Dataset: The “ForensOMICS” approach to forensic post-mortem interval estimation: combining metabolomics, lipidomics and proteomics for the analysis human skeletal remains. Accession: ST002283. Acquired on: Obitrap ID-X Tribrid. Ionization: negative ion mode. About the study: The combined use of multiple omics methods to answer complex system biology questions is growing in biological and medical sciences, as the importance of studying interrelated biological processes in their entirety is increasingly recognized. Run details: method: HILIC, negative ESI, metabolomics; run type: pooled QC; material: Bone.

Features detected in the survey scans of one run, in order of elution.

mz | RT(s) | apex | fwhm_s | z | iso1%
1055.697 | 440 | 5.4e4 | 10 | 1 | 62
901.633 | 440 | 5.4e4 | 8 | - | -
564.432 | 440 | 4.5e4 | 4 | - | -
594.508 | 441 | 1.8e5 | 6 | 1 | 34
934.644 | 441 | 1.6e5 | 5 | 1 | 38
681.529 | 441 | 9.2e4 | 6 | 1 | 46
831.561 | 441 | 6.7e4 | 16 | 1 | 78
865.584 | 441 | 1.2e5 | 9 | 1 | 57
768.528 | 441 | 8.8e4 | 5 | - | -
982.518 | 441 | 6.8e4 | 4 | 1 | 56
584.479 | 441 | 6.4e4 | 5 | - | -
727.387 | 441 | 5.1e4 | 42 | - | -
565.444 | 441 | 4.4e4 | 6 | - | -
759.575 | 442 | 2.0e5 | 5 | 1 | 56
688.389 | 442 | 1.5e5 | 45 | - | -
914.531 | 442 | 1.5e5 | 4 | 1 | 37
563.429 | 442 | 1.2e5 | 5 | - | -
751.407 | 442 | 4.6e4 | 33 | - | -
517.298 | 442 | 7.3e4 | 19 | - | -
798.423 | 442 | 5.5e4 | 7 | - | -
684.337 | 442 | 5.2e4 | 15 | - | -
589.427 | 442 | 4.7e4 | 4 | - | -
1008.849 | 442 | 4.5e4 | 11 | - | -
607.492 | 443 | 2.1e5 | 12 | - | -
887.619 | 443 | 1.3e5 | 6 | - | -
755.564 | 443 | 8.5e4 | 5 | 1 | 59
789.546 | 443 | 7.8e4 | 6 | - | -
915.690 | 443 | 4.7e4 | 9 | - | -
549.486 | 443 | 1.0e5 | 6 | 1 | 41
629.474 | 443 | 6.0e4 | 12 | - | -
614.534 | 444 | 9.3e4 | 6 | 1 | 49
563.493 | 444 | 8.3e4 | 9 | - | -
769.530 | 444 | 4.9e4 | 6 | 1 | 60
767.566 | 444 | 1.5e5 | 7 | 1 | 46
946.702 | 444 | 1.2e5 | 30 | - | -
914.638 | 444 | 4.4e4 | 6 | - | -
715.569 | 445 | 1.5e5 | 5 | 1 | 51
766.572 | 445 | 1.3e5 | 7 | - | -
979.555 | 445 | 1.2e5 | 7 | 1 | 55
905.551 | 445 | 8.2e4 | 5 | 1 | 58
827.559 | 445 | 7.3e4 | 7 | 1 | 59
1023.767 | 445 | 5.7e4 | 21 | - | -
801.562 | 445 | 5.0e4 | 5 | - | -
940.546 | 446 | 1.6e5 | 6 | 1 | 60
833.554 | 446 | 9.6e4 | 6 | 1 | 42
793.581 | 446 | 9.0e4 | 7 | 1 | 43
862.530 | 446 | 6.1e4 | 6 | - | -
973.537 | 446 | 5.3e4 | 5 | 1 | 66
1050.786 | 446 | 4.8e4 | 21 | - | -
856.534 | 446 | 4.5e4 | 5 | - | -
854.588 | 446 | 1.8e5 | 6 | 1 | 58
560.347 | 446 | 1.2e5 | 29 | - | -
794.544 | 446 | 9.0e4 | 7 | 1 | 63
1047.542 | 446 | 6.5e4 | 6 | - | -
815.562 | 446 | 6.3e4 | 8 | 1 | 66
913.634 | 446 | 5.9e4 | 8 | - | -
901.539 | 446 | 5.4e4 | 6 | - | -
535.384 | 446 | 5.3e4 | 12 | - | -
488.322 | 446 | 4.4e4 | 20 | - | -
521.492 | 447 | 2.5e5 | 11 | 1 | 35
803.563 | 447 | 1.5e5 | 7 | - | -
781.544 | 447 | 1.2e5 | 5 | 1 | 49
608.495 | 447 | 8.5e4 | 11 | - | -
1008.533 | 447 | 6.4e4 | 6 | 1 | 60
618.351 | 447 | 5.4e4 | 106 | - | -
934.528 | 447 | 4.5e4 | 6 | 1 | 69
871.549 | 448 | 7.2e4 | 5 | - | -
1007.845 | 448 | 6.1e4 | 5 | - | -
863.657 | 448 | 5.3e4 | 11 | 1 | 58
1011.762 | 448 | 4.7e4 | 21 | - | -
1181.933 | 448 | 4.6e4 | 4 | 1 | 61
859.659 | 448 | 4.5e4 | 12 | 1 | 60
840.470 | 448 | 4.4e4 | 31 | - | -
473.398 | 449 | 2.3e5 | 5 | 1 | 43
821.639 | 449 | 1.5e5 | 13 | - | -
951.695 | 449 | 1.1e5 | 6 | 1 | 54
933.700 | 449 | 1.1e5 | 11 | 1 | 51
509.375 | 449 | 1.0e5 | 5 | - | -
726.384 | 449 | 1.0e5 | 30 | - | -
605.476 | 449 | 9.6e4 | 6 | 1 | 43
977.720 | 449 | 6.6e4 | 14 | 1 | 69
941.708 | 449 | 5.2e4 | 22 | - | -
799.605 | 449 | 4.9e4 | 11 | - | -
783.583 | 449 | 4.6e4 | 7 | - | -
631.345 | 449 | 4.4e4 | 27 | - | -
681.529 | 449 | 1.8e5 | 5 | 1 | 51
972.718 | 449 | 1.5e5 | 21 | - | -
917.705 | 449 | 7.2e4 | 12 | 1 | 58
875.730 | 449 | 6.8e4 | 14 | 1 | 53
439.282 | 450 | 6.8e4 | 29 | - | -
811.602 | 450 | 6.4e4 | 8 | 1 | 68
822.648 | 450 | 6.6e4 | 25 | - | -
869.596 | 451 | 1.1e5 | 6 | 1 | 59
917.667 | 451 | 6.4e4 | 23 | - | -
808.562 | 451 | 5.5e4 | 5 | - | -
895.611 | 451 | 4.6e4 | 10 | 1 | 86
943.721 | 451 | 8.1e4 | 16 | 1 | 54
795.632 | 451 | 6.8e4 | 8 | 1 | 51
690.505 | 451 | 6.4e4 | 5 | - | -
889.635 | 451 | 5.7e4 | 8 | - | -
687.542 | 451 | 5.2e4 | 8 | - | -
937.583 | 451 | 4.8e4 | 6 | - | -
673.391 | 451 | 4.7e4 | 7 | 1 | 52
954.648 | 451 | 4.4e4 | 17 | - | -
978.686 | 451 | 4.4e4 | 7 | - | -
755.564 | 452 | 1.2e5 | 5 | 1 | 57
689.557 | 452 | 1.1e5 | 5 | 1 | 43
995.767 | 452 | 6.6e4 | 12 | - | -
777.545 | 453 | 9.2e4 | 6 | - | -
570.508 | 453 | 7.1e4 | 5 | 1 | 35
877.550 | 453 | 4.9e4 | 12 | 1 | 70
775.531 | 453 | 1.5e5 | 6 | 1 | 56
843.517 | 453 | 5.9e4 | 6 | 1 | 53
1003.741 | 453 | 4.3e4 | 12 | - | -
753.547 | 454 | 2.0e5 | 18 | 1 | 54
1138.279 | 454 | 4.7e4 | 3 | 1 | 94
387.095 | 454 | 4.5e4 | 5 | - | -
971.714 | 454 | 2.2e5 | 24 | - | -
1116.257 | 454 | 2.1e5 | 5 | 1 | 103
742.536 | 454 | 9.8e4 | 11 | 1 | 46
1167.254 | 454 | 8.4e4 | 5 | 1 | 107
776.957 | 454 | 8.0e4 | 6 | 2 | 99
915.651 | 454 | 7.0e4 | 8 | 1 | 62
955.696 | 454 | 5.8e4 | 13 | - | -
861.605 | 454 | 4.4e4 | 9 | - | -
911.678 | 455 | 1.6e5 | 14 | - | -
993.755 | 455 | 1.6e5 | 16 | - | -
807.559 | 455 | 8.8e4 | 9 | - | -
939.535 | 455 | 6.6e4 | 5 | - | -
921.627 | 455 | 6.5e4 | 5 | 1 | 65
547.507 | 455 | 5.3e4 | 20 | - | -
927.667 | 455 | 5.0e4 | 10 | - | -
716.521 | 456 | 2.1e5 | 6 | 1 | 45
809.572 | 456 | 8.6e4 | 7 | 1 | 45
793.536 | 456 | 6.1e4 | 6 | - | -
1067.848 | 456 | 4.7e4 | 5 | 1 | 87
819.593 | 456 | 4.3e4 | 24 | - | -
801.546 | 456 | 1.4e5 | 5 | 1 | 58
871.549 | 456 | 1.1e5 | 5 | - | -
779.564 | 456 | 9.3e4 | 6 | - | -
756.550 | 457 | 9.3e4 | 5 | 1 | 68
771.551 | 457 | 9.1e4 | 6 | 1 | 42
820.556 | 457 | 6.5e4 | 6 | - | -
869.533 | 457 | 5.2e4 | 4 | - | -
898.573 | 458 | 1.8e5 | 7 | 1 | 48
994.759 | 458 | 8.7e4 | 14 | - | -
1041.776 | 458 | 7.7e4 | 11 | 1 | 80
720.408 | 458 | 6.5e4 | 17 | - | -
1181.932 | 458 | 5.5e4 | 4 | - | -
681.505 | 458 | 4.4e4 | 10 | - | -
797.568 | 459 | 8.8e4 | 6 | 1 | 73
833.573 | 459 | 8.0e4 | 6 | 1 | 81
966.559 | 459 | 7.6e4 | 6 | - | -
590.489 | 459 | 7.5e4 | 4 | - | -
1093.864 | 459 | 6.4e4 | 5 | 1 | 93
792.572 | 459 | 4.9e4 | 3 | - | -
601.524 | 459 | 4.8e4 | 2 | - | -
891.548 | 459 | 4.8e4 | 4 | - | -
819.550 | 459 | 4.7e4 | 6 | - | -
897.565 | 459 | 1.5e5 | 6 | - | -
580.493 | 459 | 1.3e5 | 5 | 1 | 42
566.513 | 459 | 1.2e5 | 5 | - | -
965.552 | 459 | 5.9e4 | 9 | - | -
621.471 | 459 | 5.5e4 | 3 | - | -
623.571 | 460 | 1.0e5 | 4 | 1 | 41
763.457 | 460 | 4.7e4 | 21 | - | -
876.621 | 460 | 4.4e4 | 5 | - | -
700.492 | 460 | 1.1e5 | 7 | - | -
699.491 | 460 | 7.9e4 | 6 | - | -
579.547 | 460 | 6.3e4 | 5 | - | -
1067.793 | 460 | 5.9e4 | 21 | - | -
760.578 | 460 | 5.0e4 | 8 | - | -
886.750 | 460 | 4.5e4 | 2 | - | -
384.933 | 461 | 1.9e5 | 49 | - | -
833.649 | 461 | 1.9e5 | 6 | 1 | 66
616.428 | 461 | 1.4e5 | 7 | 1 | 50
707.592 | 461 | 8.7e4 | 6 | - | -
831.688 | 461 | 8.3e4 | 6 | - | -
960.719 | 461 | 6.7e4 | 24 | - | -
627.537 | 461 | 6.5e4 | 7 | - | -
634.471 | 461 | 1.8e5 | 5 | 1 | 37
618.427 | 461 | 1.6e5 | 7 | - | -
649.489 | 461 | 1.0e5 | 7 | - | -
640.466 | 461 | 8.3e4 | 6 | 1 | 55
823.587 | 461 | 6.5e4 | 11 | - | -
708.454 | 461 | 4.7e4 | 3 | - | -
970.698 | 461 | 4.5e4 | 22 | - | -
718.483 | 462 | 1.3e5 | 4 | 1 | 35
712.466 | 462 | 1.1e5 | 6 | 1 | 41
785.590 | 462 | 6.2e4 | 8 | - | -
578.555 | 462 | 1.6e5 | 6 | - | -
869.669 | 462 | 9.6e4 | 9 | 1 | 63
813.621 | 462 | 8.6e4 | 8 | 1 | 60
913.681 | 462 | 5.5e4 | 29 | - | -
609.555 | 462 | 5.5e4 | 6 | - | -
941.665 | 462 | 5.0e4 | 7 | 1 | 88
648.486 | 463 | 1.8e5 | 7 | - | -
626.534 | 463 | 1.7e5 | 6 | - | -
772.592 | 463 | 1.6e5 | 6 | - | -
830.685 | 463 | 1.4e5 | 6 | - | -
677.518 | 463 | 1.3e5 | 10 | - | -
694.491 | 463 | 1.2e5 | 7 | 1 | 35
586.501 | 463 | 1.2e5 | 6 | - | -
514.891 | 463 | 1.0e5 | 23 | - | -
959.716 | 463 | 9.2e4 | 13 | - | -
690.532 | 463 | 8.8e4 | 6 | - | -
623.525 | 463 | 6.9e4 | 7 | 1 | 54
897.692 | 463 | 6.1e4 | 8 | - | -
955.647 | 463 | 5.0e4 | 5 | - | -
619.429 | 463 | 4.5e4 | 7 | - | -
595.485 | 464 | 1.8e5 | 7 | 1 | 41
520.908 | 464 | 1.2e5 | 12 | - | -
748.575 | 464 | 2.0e5 | 7 | - | -
845.597 | 464 | 2.0e5 | 5 | 1 | 51
733.438 | 464 | 7.2e4 | 43 | - | -
463.326 | 464 | 6.3e4 | 7 | - | -
914.592 | 464 | 5.5e4 | 5 | - | -
612.518 | 464 | 5.3e4 | 4 | - | -
682.505 | 464 | 5.0e4 | 10 | 1 | 63
510.879 | 464 | 4.9e4 | 18 | - | -
642.376 | 465 | 1.8e5 | 57 | - | -
935.716 | 465 | 1.1e5 | 10 | - | -
644.545 | 465 | 1.1e5 | 5 | 1 | 45
686.427 | 465 | 9.9e4 | 60 | - | -
570.509 | 465 | 7.7e4 | 5 | - | -
849.605 | 465 | 6.9e4 | 6 | - | -
913.591 | 465 | 5.9e4 | 8 | - | -
430.926 | 465 | 4.4e4 | 22 | - | -
767.577 | 466 | 8.3e4 | 4 | - | -
588.895 | 466 | 6.9e4 | 22 | - | -
1025.782 | 466 | 5.9e4 | 13 | 1 | 71
973.661 | 466 | 5.5e4 | 15 | 1 | 49
824.589 | 466 | 5.3e4 | 15 | - | -
954.646 | 466 | 5.2e4 | 11 | - | -
894.673 | 466 | 4.6e4 | 7 | - | -
861.606 | 466 | 6.3e4 | 7 | - | -
442.892 | 466 | 6.2e4 | 10 | - | -
889.674 | 466 | 6.1e4 | 5 | 1 | 64
936.720 | 466 | 5.6e4 | 11 | - | -
650.866 | 466 | 4.9e4 | 12 | - | -
873.668 | 467 | 1.4e5 | 6 | 1 | 52
961.732 | 467 | 7.9e4 | 9 | - | -
1051.798 | 467 | 6.6e4 | 12 | - | -
695.544 | 467 | 5.8e4 | 6 | - | -
1044.699 | 467 | 5.5e4 | 10 | - | -
792.571 | 467 | 5.1e4 | 6 | - | -
793.577 | 467 | 4.3e4 | 9 | - | -
855.594 | 468 | 1.9e5 | 6 | 1 | 75
647.534 | 468 | 8.0e4 | 5 | 1 | 56
635.571 | 468 | 6.5e4 | 6 | - | -
916.693 | 468 | 5.7e4 | 7 | - | -
877.550 | 468 | 4.4e4 | 9 | - | -
833.611 | 468 | 1.8e5 | 6 | 1 | 54
508.348 | 468 | 1.5e5 | 12 | - | -
482.331 | 468 | 8.0e4 | 9 | - | -
720.408 | 468 | 6.2e4 | 13 | - | -
811.592 | 468 | 6.0e4 | 6 | - | -
477.341 | 468 | 4.7e4 | 11 | - | -
722.501 | 469 | 1.9e5 | 6 | 1 | 45
762.562 | 469 | 1.4e5 | 5 | - | -
919.704 | 469 | 1.3e5 | 31 | - | -
1032.701 | 469 | 1.0e5 | 15 | - | -
708.612 | 469 | 7.6e4 | 6 | - | -
1068.797 | 469 | 5.4e4 | 18 | - | -
923.581 | 469 | 5.2e4 | 7 | 1 | 80
953.684 | 469 | 2.0e5 | 17 | 1 | 57
723.574 | 469 | 1.2e5 | 5 | 1 | 48
912.681 | 469 | 9.3e4 | 35 | - | -
915.690 | 469 | 8.0e4 | 24 | - | -
809.647 | 469 | 5.6e4 | 6 | - | -
1052.802 | 469 | 5.1e4 | 18 | - | -
844.631 | 469 | 5.1e4 | 7 | - | -
957.700 | 469 | 4.6e4 | 14 | - | -
919.597 | 469 | 4.5e4 | 4 | 1 | 82
730.538 | 470 | 7.0e4 | 6 | 1 | 47
996.703 | 470 | 6.5e4 | 37 | - | -
709.560 | 470 | 1.6e5 | 5 | 1 | 54
597.427 | 470 | 1.2e5 | 3 | 1 | 46
618.521 | 470 | 8.1e4 | 4 | - | -
889.637 | 470 | 7.3e4 | 6 | 1 | 66
980.703 | 471 | 2.5e5 | 20 | - | -
628.550 | 471 | 1.5e5 | 5 | 1 | 46
967.815 | 471 | 1.3e5 | 5 | 1 | 68
862.638 | 471 | 1.1e5 | 5 | - | -
983.846 | 471 | 6.3e4 | 5 | 1 | 86
621.460 | 471 | 5.8e4 | 6 | - | -
820.592 | 471 | 5.5e4 | 5 | - | -
788.578 | 471 | 5.2e4 | 5 | - | -
748.550 | 471 | 5.0e4 | 3 | 1 | 66
1125.960 | 471 | 4.8e4 | 2 | - | -
870.764 | 471 | 4.7e4 | 6 | - | -
1128.014 | 472 | 2.2e5 | 4 | 1 | 81
545.455 | 472 | 2.1e5 | 5 | 1 | 36
747.575 | 472 | 2.1e5 | 5 | - | -
762.454 | 472 | 6.9e4 | 14 | - | -
651.471 | 472 | 4.3e4 | 5 | - | -
583.491 | 472 | 1.7e5 | 5 | 1 | 50
836.663 | 472 | 9.4e4 | 8 | - | -
761.447 | 472 | 8.2e4 | 6 | - | -
1102.001 | 472 | 7.7e4 | 4 | 1 | 81
829.434 | 472 | 7.0e4 | 6 | 1 | 54
677.482 | 472 | 5.6e4 | 5 | - | -
905.704 | 472 | 4.6e4 | 27 | - | -
678.487 | 472 | 4.6e4 | 5 | - | -
693.460 | 473 | 1.7e5 | 5 | 1 | 44
599.478 | 473 | 1.5e5 | 4 | - | -
835.662 | 473 | 1.1e5 | 6 | - | -
767.464 | 473 | 9.5e4 | 5 | 1 | 39
661.586 | 473 | 8.6e4 | 6 | 1 | 33
689.448 | 473 | 7.3e4 | 5 | - | -
673.461 | 473 | 5.5e4 | 5 | - | -
869.760 | 473 | 5.4e4 | 5 | - | -
745.469 | 473 | 4.7e4 | 5 | - | -
604.456 | 473 | 1.9e5 | 5 | 1 | 26
835.450 | 473 | 6.2e4 | 8 | 1 | 57
897.421 | 473 | 4.4e4 | 5 | - | -
906.631 | 473 | 4.4e4 | 7 | - | -
356.279 | 474 | 1.3e5 | 5 | 1 | 26
803.562 | 474 | 1.2e5 | 5 | 1 | 66
896.688 | 474 | 1.4e5 | 10 | - | -
623.451 | 474 | 1.1e5 | 6 | 1 | 39
782.583 | 474 | 6.5e4 | 5 | 1 | 51
871.549 | 474 | 4.7e4 | 4 | 1 | 41
531.440 | 474 | 4.4e4 | 5 | - | -
1057.713 | 475 | 2.3e5 | 15 | 1 | 66
841.641 | 475 | 1.9e5 | 5 | 1 | 60
709.361 | 476 | 5.2e4 | 19 | - | -
1124.727 | 476 | 5.0e4 | 4 | - | -
815.626 | 478 | 7.7e4 | 7 | 1 | 54
1125.701 | 478 | 5.7e4 | 15 | - | -
1031.697 | 478 | 1.3e5 | 18 | - | -
671.581 | 478 | 5.6e4 | 5 | 1 | 58
821.610 | 478 | 5.0e4 | 3 | - | -
863.622 | 479 | 1.6e5 | 23 | 1 | 54
586.495 | 479 | 1.1e5 | 5 | 1 | 35
832.563 | 479 | 7.8e4 | 21 | - | -
858.578 | 479 | 7.1e4 | 9 | 1 | 63
471.382 | 479 | 5.4e4 | 5 | - | -
695.544 | 479 | 4.9e4 | 5 | 1 | 50
613.514 | 479 | 4.7e4 | 5 | - | -
607.455 | 479 | 2.0e5 | 5 | 1 | 47
818.587 | 479 | 8.6e4 | 6 | 1 | 74
757.538 | 479 | 5.3e4 | 5 | 1 | 46
1099.683 | 479 | 4.9e4 | 8 | - | -
847.663 | 480 | 2.1e5 | 6 | 1 | 49
844.603 | 480 | 1.4e5 | 5 | 1 | 44
623.535 | 480 | 1.2e5 | 5 | 1 | 38
709.560 | 480 | 8.7e4 | 5 | 1 | 50
977.727 | 480 | 5.2e4 | 10 | - | -
1126.705 | 480 | 4.9e4 | 13 | - | -
538.517 | 480 | 4.8e4 | 5 | - | -
678.532 | 480 | 4.7e4 | 5 | - | -
910.665 | 481 | 6.9e4 | 17 | - | -
889.637 | 482 | 2.0e5 | 6 | 1 | 70
959.677 | 482 | 1.0e5 | 13 | - | -
893.668 | 482 | 9.3e4 | 16 | - | -
571.495 | 482 | 9.0e4 | 5 | 1 | 33
750.542 | 482 | 7.8e4 | 4 | - | -
1045.712 | 482 | 7.3e4 | 24 | - | -
816.609 | 482 | 6.6e4 | 5 | 1 | 51
827.674 | 482 | 4.8e4 | 8 | 1 | 56
591.460 | 482 | 1.8e5 | 5 | 1 | 45
809.575 | 482 | 1.3e5 | 5 | 1 | 63
795.559 | 482 | 1.1e5 | 4 | 1 | 39
721.560 | 482 | 1.0e5 | 6 | 1 | 56
803.563 | 482 | 8.9e4 | 6 | 1 | 40
933.660 | 482 | 7.3e4 | 29 | - | -
1015.742 | 482 | 5.2e4 | 12 | - | -
769.577 | 482 | 4.8e4 | 8 | - | -
837.662 | 482 | 4.4e4 | 5 | - | -
723.575 | 483 | 2.3e5 | 5 | 1 | 63
581.432 | 483 | 1.4e5 | 5 | 1 | 45
781.578 | 483 | 1.4e5 | 5 | 1 | 53
628.550 | 483 | 1.0e5 | 6 | 1 | 44
763.604 | 483 | 9.6e4 | 3 | 1 | 55
394.261 | 483 | 9.3e4 | 44 | - | -
827.582 | 483 | 6.7e4 | 13 | 1 | 53
679.548 | 483 | 4.8e4 | 4 | - | -
700.526 | 483 | 6.2e4 | 6 | - | -
935.676 | 484 | 1.6e5 | 25 | 1 | 72
1001.688 | 484 | 5.9e4 | 33 | - | -
439.282 | 484 | 5.5e4 | 37 | - | -
934.662 | 484 | 5.3e4 | 27 | - | -
1035.804 | 484 | 4.8e4 | 11 | - | -
771.612 | 484 | 4.4e4 | 4 | - | -
725.607 | 484 | 6.4e4 | 7 | 1 | 63
1042.721 | 484 | 4.8e4 | 18 | - | -
929.682 | 485 | 7.4e4 | 9 | 1 | 55
817.578 | 486 | 1.6e5 | 5 | - | -
920.694 | 486 | 1.3e5 | 16 | - | -
829.579 | 486 | 8.4e4 | 7 | 1 | 57
1019.698 | 486 | 7.6e4 | 22 | - | -
740.602 | 486 | 6.3e4 | 5 | - | -
885.564 | 486 | 5.5e4 | 6 | 1 | 40
1163.258 | 486 | 1.9e5 | 5 | 1 | 113
1190.275 | 486 | 1.4e5 | 5 | 1 | 111
835.662 | 486 | 9.2e4 | 4 | - | -
813.622 | 486 | 5.5e4 | 11 | - | -
582.508 | 487 | 6.9e4 | 6 | - | -
374.905 | 487 | 6.0e4 | 22 | - | -
